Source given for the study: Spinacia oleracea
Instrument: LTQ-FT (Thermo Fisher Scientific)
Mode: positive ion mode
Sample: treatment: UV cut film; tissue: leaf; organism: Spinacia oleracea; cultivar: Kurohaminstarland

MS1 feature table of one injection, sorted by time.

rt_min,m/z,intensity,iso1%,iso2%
26.63,236.184,2.2e4,-,-
26.63,551.353,1.2e4,-,-
26.65,469.354,1.5e4,-,-
26.68,609.146,2.6e4,-,-
26.68,614.279,1.8e4,-,-
26.68,709.310,1.7e4,-,-
26.68,502.593,1.2e4,-,-
26.68,394.897,1.2e4,-,-
26.68,425.271,1.1e4,-,-
26.71,779.279,1.5e4,-,-
26.74,350.117,2.3e4,-,-
26.74,541.282,1.6e4,-,-
26.74,460.707,1.0e4,-,-
26.77,691.047,2.1e4,-,-
26.77,614.268,1.9e4,-,-
26.77,552.841,1.8e4,-,-
26.77,789.765,1.4e4,-,-
26.77,394.889,1.4e4,-,-
26.77,502.584,1.2e4,-,-
26.77,921.387,1.2e4,-,-
26.77,425.266,1.2e4,-,-
26.77,309.998,1.0e4,-,-
26.77,1063.936,7.9e3,-,-
26.80,1263.568,2.1e4,74,-
26.80,394.892,1.1e4,-,-
26.80,249.206,8.7e3,-,-
26.80,359.737,8.3e3,-,-
26.80,304.640,7.7e3,-,-
26.86,691.026,1.9e4,-,-
26.86,425.251,1.3e4,-,-
26.86,460.687,1.1e4,-,-
26.86,266.233,8.2e3,-,-
26.90,614.247,1.9e4,-,-
26.90,552.821,1.8e4,-,-
26.90,1105.619,1.2e4,-,-
26.90,921.358,1.1e4,-,-
26.90,368.554,1.0e4,-,-
26.90,1137.536,8.9e3,-,-
26.94,503.338,2.6e4,32,-
26.94,690.997,2.1e4,-,-
